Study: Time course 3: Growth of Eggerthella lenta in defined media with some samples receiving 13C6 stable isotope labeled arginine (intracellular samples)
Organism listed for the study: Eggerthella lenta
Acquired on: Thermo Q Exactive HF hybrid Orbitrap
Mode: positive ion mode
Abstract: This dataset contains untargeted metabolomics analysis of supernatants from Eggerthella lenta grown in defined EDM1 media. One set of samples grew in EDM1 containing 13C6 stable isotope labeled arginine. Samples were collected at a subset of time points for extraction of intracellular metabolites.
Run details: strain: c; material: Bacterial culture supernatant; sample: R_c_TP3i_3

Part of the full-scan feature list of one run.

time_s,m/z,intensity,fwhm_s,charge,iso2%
531,196.1192,7.1e4,35,-,-
531,138.9955,7.0e4,24,-,-
531,132.1044,5.6e4,8,-,-
531,250.1778,4.6e4,19,-,-
532,196.1805,1.6e5,13,-,-
532,214.1089,3.9e5,4,-,-
532,196.1867,7.6e4,6,-,-
532,196.1511,4.5e4,5,-,-
533,343.1240,1.7e5,4,-,-
533,360.1503,1.6e5,6,-,-
533,114.0664,1.4e5,34,-,-
533,325.1136,1.0e5,3,-,-
533,128.0708,9.8e4,105,-,-
533,170.0274,8.1e4,43,-,-
533,121.0649,6.4e4,40,-,-
533,163.0603,4.8e4,3,-,-
533,443.0490,4.3e4,5,-,-
534,214.0567,9.7e4,10,-,-
534,119.0856,6.7e4,13,-,-
534,203.1501,1.0e5,4,-,-
536,114.0915,3.4e5,83,-,-
536,198.1770,2.6e5,7,-,-
536,136.0620,1.7e5,20,-,-
536,213.2073,1.1e5,14,-,-
536,214.9775,1.0e5,16,-,-
536,159.0267,7.3e4,5,-,-
536,196.1592,2.2e5,41,-,-
536,88.0758,1.8e5,6,-,-
536,494.8125,1.6e5,18,-,-
536,125.0711,1.0e5,103,-,-
536,196.2212,7.0e4,50,-,-
536,157.0196,3.9e4,16,-,-
537,60.0446,3.3e5,7,-,-
537,92.0370,1.7e5,32,-,-
538,214.1296,7.1e4,17,-,-
538,214.0536,6.8e4,6,-,-
538,107.9669,6.2e4,17,-,-
538,231.1108,1.3e5,5,-,-
538,61.0399,1.3e5,25,-,-
538,139.0504,4.3e4,11,-,-
539,103.1230,4.8e4,3,-,-
539,209.9460,4.5e4,17,-,-
540,87.0918,2.7e5,18,-,-
540,304.8941,5.1e4,20,-,-
540,214.1500,2.3e5,5,-,-
540,119.0856,6.8e4,7,-,-
542,198.1813,1.3e5,9,-,-
542,199.9754,5.1e4,22,-,-
543,214.1122,2.5e5,5,-,-
543,196.1799,1.8e5,14,-,-
543,64.0159,8.4e4,23,-,-
543,198.1956,5.8e4,11,-,-
543,196.1893,4.6e4,3,-,-
544,95.0492,3.0e5,4,-,-
544,198.1769,2.8e5,8,-,-
544,216.1460,2.6e5,3,-,-
544,70.0653,2.2e5,14,-,-
544,88.0758,2.2e5,10,-,-
544,192.1382,1.9e5,103,-,-
544,159.9694,1.4e5,26,-,-
544,140.9959,9.0e4,82,-,-
544,157.0838,7.4e4,22,-,-
544,90.9767,6.8e4,19,-,-
544,108.5765,5.7e4,3,-,-
544,128.1071,5.2e4,26,-,-
544,325.0440,4.9e4,4,-,-
544,195.1232,4.7e4,15,-,-
544,343.2124,4.4e4,29,-,-
544,168.0770,4.1e4,13,-,-
544,140.9619,4.0e4,18,-,-
544,239.1496,4.0e4,23,-,-
544,196.1616,2.8e5,13,-,-
544,97.9689,1.4e5,22,-,-
544,196.1532,7.1e4,13,-,-
544,159.0265,5.2e4,9,-,-
547,214.1054,4.9e5,29,-,-
547,352.0637,3.5e5,4,1,-
547,95.0493,3.0e5,5,-,-
547,184.9856,2.3e5,26,-,-
547,136.0620,1.3e5,5,-,-
547,374.0454,8.8e4,5,-,-
547,132.1045,3.9e4,8,-,-
548,214.1157,1.5e5,10,-,-
548,78.0422,5.6e4,9,-,-
549,188.1398,6.3e4,4,-,-
549,158.0349,4.6e4,14,-,-
549,303.8844,3.9e4,20,-,-
549,214.1449,2.3e5,10,-,-
549,189.1352,1.5e5,3,-,-
549,218.1535,5.1e4,37,-,-
549,232.1145,4.1e4,4,-,-
550,90.0551,4.9e5,10,-,-
550,87.0918,2.3e5,6,-,-
550,198.1769,2.2e5,5,-,-
550,196.1804,1.7e5,17,-,-
550,186.9813,9.6e4,25,-,-
550,196.1561,9.6e4,18,-,-
550,143.9592,8.0e4,25,-,-
550,139.9881,7.8e4,24,-,-
550,139.9634,5.0e4,58,-,-
550,200.0743,4.7e4,22,-,-
550,183.9890,4.5e4,23,-,-
550,127.0728,4.4e4,25,-,-
551,231.1030,8.0e4,69,-,-
551,220.8916,7.7e4,11,-,-
551,164.9301,6.7e4,16,-,-
551,142.9482,2.5e5,5,-,-
551,193.9299,1.1e5,10,-,-
551,234.9564,9.0e4,13,-,-
551,262.9077,6.8e4,3,-,-
551,127.0979,5.7e4,3,-,-
552,291.9070,2.0e5,4,-,-
552,370.8398,1.4e5,2,-,-
552,106.0500,7.5e4,5,-,-
553,214.1259,7.7e4,7,-,-
554,115.0867,5.6e5,6,-,-
554,154.0171,1.2e5,2,-,-
554,214.0531,8.3e4,10,-,-
554,214.1225,8.1e4,20,-,-
554,120.9663,1.3e5,9,-,-
554,269.0265,9.3e4,3,-,-
554,174.1238,7.3e4,4,-,-
554,89.0597,6.1e4,52,-,-
554,218.9437,5.5e4,9,-,-
554,147.9838,4.9e4,14,-,-
554,278.8767,4.5e4,5,-,-
555,214.0706,3.2e5,4,-,-
555,214.1296,6.4e4,11,-,-
555,119.0856,5.9e4,4,-,-
555,196.1210,5.8e4,6,-,-
555,628.3841,4.2e4,14,-,-
556,60.0446,3.9e5,4,1,-
556,196.9611,2.7e5,7,-,-
556,226.2169,1.7e5,102,-,-
556,200.0747,4.5e4,12,-,-
556,228.2326,4.4e4,13,-,-
556,210.0594,1.1e5,98,-,-
556,438.8433,6.6e4,6,-,-
556,195.1233,5.0e4,8,-,-
557,416.8611,6.7e4,8,-,-
557,190.1231,4.2e4,29,-,-
558,198.1813,1.5e5,10,-,-
558,95.0492,3.2e5,12,-,-
558,158.0240,1.3e5,10,-,-
558,123.9645,7.3e4,15,-,-
558,468.8174,6.3e4,12,-,-
558,233.1220,6.1e4,19,-,-
558,158.0965,4.9e4,11,-,-
558,97.0397,4.1e4,8,-,-
559,87.0918,2.6e5,8,-,-
559,198.1770,2.5e5,10,-,-
559,446.8348,1.9e5,11,-,-
559,88.0758,1.8e5,4,-,-
559,121.9663,1.5e5,13,-,-
559,144.0656,1.2e5,127,-,-
559,164.1365,8.0e4,82,-,-
559,448.8358,7.2e4,10,-,-
559,119.0856,6.4e4,7,-,-
559,338.9027,5.1e4,6,-,-
559,236.9569,4.3e4,13,-,-
559,215.1508,4.0e4,31,-,-
559,546.8129,3.9e4,10,-,-
560,115.0867,6.0e5,4,-,-
560,90.0551,4.7e5,5,-,-
560,60.0446,3.7e5,7,-,-
560,348.8577,2.6e5,12,-,-
560,240.9255,6.8e4,12,-,-
560,172.1529,6.7e4,50,-,-
560,313.1437,6.6e4,44,-,-
560,159.0267,6.1e4,10,-,-
560,389.8844,5.6e4,11,-,-
560,132.1044,5.0e4,8,-,-
560,126.0551,4.3e4,28,-,-
560,214.0671,3.5e5,3,-,-
560,214.0302,3.1e5,3,-,-
560,103.9557,2.4e5,13,-,-
560,70.0653,2.2e5,6,-,-
560,105.9539,1.1e5,13,-,-
560,215.0807,7.6e4,5,-,-
560,196.1875,5.5e4,7,-,-
560,220.1704,5.4e4,60,-,-
561,110.0714,6.6e5,3,-,-
561,216.0808,1.2e5,32,-,-
561,170.0965,7.9e4,81,-,-
561,214.9777,7.7e4,4,-,-
561,213.2072,7.6e4,4,-,-
561,214.0466,6.5e4,14,-,-
561,118.0698,4.9e4,5,-,-
562,90.0551,4.6e5,16,-,-
562,198.1768,2.1e5,3,-,-
562,196.1805,1.7e5,3,-,-
562,145.9857,8.9e4,13,-,-
562,100.0394,7.3e4,81,-,-
562,196.1836,7.2e4,7,-,-
562,214.1257,5.8e4,4,-,-
562,196.1656,4.3e5,6,-,-
562,405.9507,6.7e4,3,-,-
562,111.0554,6.4e4,6,-,-
563,152.0475,7.4e4,101,-,-
563,113.9638,6.3e4,10,-,-
564,87.0918,2.2e5,5,-,-
564,214.1121,2.5e5,8,-,-
564,157.0744,2.1e5,3,-,-
564,95.0605,6.9e4,4,-,-
565,447.2080,2.0e5,8,-,-
566,197.1006,6.8e5,7,-,-
566,175.7717,6.7e5,3,-,-
566,174.4699,6.6e5,3,-,-
566,157.1088,6.5e5,6,-,-
566,114.1027,3.8e5,5,-,-
566,74.0241,2.8e5,4,-,-
566,131.1292,2.8e5,5,-,-
566,87.3063,2.3e5,4,-,-
566,87.3079,1.9e5,4,-,-
566,275.0441,1.9e5,5,-,-
566,98.0601,1.9e5,7,-,-
566,107.0704,1.3e5,133,-,-
566,371.2132,1.0e5,6,-,-
566,87.0795,2.5e5,3,-,-
566,697.4547,2.5e5,3,-,-
566,60.0560,2.5e5,3,-,-
566,73.0638,2.5e5,4,-,-
568,85.0761,3.6e5,7,-,-
568,795.4318,9.9e4,4,-,-
568,112.0870,4.4e5,5,-,-
568,621.3198,1.7e5,7,-,-
569,86.0601,1.4e5,37,-,-
569,113.0711,2.1e5,7,-,-
569,128.1183,5.8e4,22,-,-
570,127.0979,2.0e5,4,-,-
570,503.1308,2.0e5,3,-,-
570,138.0916,1.4e5,120,-,-
570,95.0604,5.0e4,18,-,-
571,214.1157,1.3e5,7,-,-
572,60.0446,4.3e5,5,-,-
572,129.1024,2.0e5,4,-,-
572,157.0739,8.5e4,7,-,-
572,148.1112,7.1e4,6,-,-
572,150.1128,6.8e4,8,-,-
572,127.0867,4.9e4,4,-,-
572,112.0755,4.8e4,3,-,-
572,98.0965,4.2e4,3,-,-
572,110.0714,5.4e5,9,-,-
572,95.0492,3.6e5,16,-,-
572,105.0449,2.2e5,81,-,-
572,295.0781,1.6e5,6,-,-
572,169.0945,1.5e5,3,-,-
572,196.1802,1.5e5,12,-,-
572,137.0825,6.6e4,7,-,-
573,214.1090,3.7e5,19,-,-
573,214.1495,3.6e5,10,-,-
573,175.0785,3.3e5,2,-,-
573,88.0758,1.9e5,14,-,-
573,213.2069,9.1e4,4,-,-
573,327.0155,6.5e4,3,-,-
574,214.1054,4.6e5,7,-,-
574,196.1792,1.5e5,7,-,-
574,197.1683,6.1e4,4,-,-
574,121.0875,1.4e5,4,-,-
575,138.1141,2.0e5,4,-,-
575,265.1875,1.4e5,3,-,-
575,175.1119,5.0e5,3,-,-
575,155.0792,3.4e5,5,-,-
575,97.0761,2.2e5,4,-,-
575,196.1188,7.3e4,16,-,-
575,483.1239,6.6e4,4,-,-
575,417.0841,6.0e4,4,-,-
575,385.1465,5.7e4,3,-,-
575,192.1018,4.7e4,68,-,-
575,253.0570,4.3e4,4,-,-
575,197.1658,4.0e4,8,-,-
576,284.9937,7.3e4,5,-,-
576,233.0222,6.5e4,4,-,-
577,382.9708,6.6e4,5,-,-
577,286.9938,4.1e4,7,-,-
577,214.0300,2.8e5,9,-,-
577,216.0809,1.2e5,4,-,-
577,214.1226,1.0e5,6,-,-
577,277.1509,8.0e4,10,-,-
578,90.0551,4.9e5,5,-,-
578,95.0492,2.9e5,3,-,-
578,191.1144,1.3e5,3,-,-
578,119.0857,6.8e4,17,-,-
579,282.0578,9.0e4,3,-,-
580,106.0864,1.2e5,25,-,-
580,196.2217,5.5e4,4,-,-
580,184.9857,6.8e5,13,1,40
580,214.0706,3.6e5,5,-,-
580,143.9592,2.6e5,14,-,-
580,139.9881,2.1e5,13,-,-
580,88.0758,1.9e5,5,-,-
580,140.9959,1.8e5,15,-,-
580,145.9547,9.8e4,8,-,-
580,98.9614,7.6e4,8,-,-
580,161.9698,7.5e4,12,-,-
580,116.9720,6.7e4,12,-,-
580,142.9914,5.9e4,8,-,-
580,73.0761,4.7e4,13,-,-
580,329.0162,4.6e4,7,-,-
580,238.9521,4.3e4,7,-,-
580,106.0498,4.1e4,7,-,-
580,195.9314,3.9e4,12,-,-
581,214.0550,7.9e4,11,-,-
581,214.0483,6.2e4,9,-,-
582,214.1190,1.0e5,5,-,-
582,141.9836,7.3e4,16,-,-
582,114.9563,5.8e4,5,-,-
582,90.0551,3.2e5,3,-,-
582,236.9568,1.1e5,8,-,-
582,293.9078,9.4e4,14,-,-
582,159.0267,5.7e4,14,-,-
584,87.0918,1.4e5,8,-,-
584,197.1684,7.7e4,11,-,-
584,116.0818,6.4e4,17,-,-
584,196.2196,6.4e4,18,-,-
584,214.2103,5.8e4,14,-,-
584,196.1868,4.3e4,10,-,-
584,470.8152,4.3e4,8,-,-
584,664.1183,3.9e4,3,-,-
585,90.0551,5.1e5,3,-,-
585,120.1035,3.9e5,25,-,-
585,60.0446,3.7e5,10,-,-
585,198.1770,2.5e5,12,-,-
585,196.1615,2.3e5,14,-,-
585,150.0585,2.1e5,35,-,-
585,88.0758,1.9e5,5,-,-
585,136.0619,1.7e5,18,-,-
585,100.1122,1.6e5,106,-,-
585,215.0807,9.8e4,24,-,-
585,111.0918,7.5e4,24,-,-
585,198.1746,6.8e4,4,-,-
585,106.0499,5.9e4,7,-,-
586,95.0493,3.5e5,4,-,-
586,213.2125,1.6e5,18,-,-
586,117.0741,1.3e5,14,-,-
586,214.0603,1.1e5,15,-,-
586,196.1562,9.5e4,13,-,-
586,215.0775,6.7e4,8,-,-
586,350.8582,5.4e4,13,-,-
586,158.0195,5.3e4,7,-,-
586,216.0735,5.0e4,7,-,-
586,209.0923,4.8e4,9,-,-
586,116.1071,3.9e4,76,-,-
586,214.0672,2.5e5,8,-,-
587,214.1498,3.0e5,12,-,-
588,214.1460,3.2e5,7,-,-
588,132.1045,6.1e4,23,-,-
588,195.1223,4.6e4,17,-,-
588,64.0159,5.7e4,8,-,-
589,90.0551,5.2e5,7,1,-
589,95.0492,4.0e5,5,-,-
589,291.9070,1.8e5,14,-,-
589,74.0602,1.7e5,32,-,-
589,231.1109,1.7e5,8,-,-
589,61.0399,1.6e5,47,-,-
589,198.1814,1.4e5,8,-,-
589,122.0966,1.3e5,11,-,-
589,214.0570,7.3e4,8,-,-
589,214.1401,7.1e4,11,-,-
589,198.1950,5.2e4,5,-,-
589,262.9076,4.7e4,5,-,-
589,240.9258,3.9e4,6,-,-
590,88.0758,2.1e5,6,-,-
590,142.9482,2.0e5,10,-,-
590,119.0897,1.8e5,46,-,-
590,348.8577,1.0e5,11,-,-
590,234.9562,9.7e4,10,-,-
590,148.1123,5.4e4,9,-,-
590,200.0745,5.2e4,23,-,-
590,106.0496,4.3e4,5,-,-
590,220.8916,5.9e4,10,-,-
590,584.8595,4.2e4,5,-,-
591,214.0638,1.4e5,12,-,-
591,370.8400,1.0e5,10,-,-
591,214.1194,7.4e4,7,-,-
591,119.0855,6.6e4,3,-,-
591,272.8629,4.4e4,10,-,-
591,313.8891,4.3e4,5,-,-
591,169.0972,4.1e4,20,-,-
591,114.0915,3.5e5,31,-,-
591,196.1804,1.5e5,7,-,-
591,193.9298,1.4e5,12,-,-
591,78.0423,6.0e4,19,-,-
591,158.0349,4.7e4,7,-,-
591,118.0685,4.0e4,6,-,-
592,198.1769,2.2e5,3,-,-
592,86.0602,1.7e5,7,-,-
592,196.1202,7.0e4,13,-,-
593,60.0446,4.0e5,7,-,-
593,197.1683,9.8e4,9,-,-
593,233.1220,6.8e4,9,-,-
593,139.0504,5.1e4,34,-,-
593,214.3119,4.2e4,10,-,-
593,215.1032,1.1e5,5,-,-
593,215.1053,9.8e4,3,-,-
593,196.1531,5.6e4,8,-,-
594,263.0134,6.4e5,4,-,-
594,181.1391,3.0e5,3,-,-
594,176.1163,1.9e5,3,-,-
594,122.0813,1.0e5,5,-,-
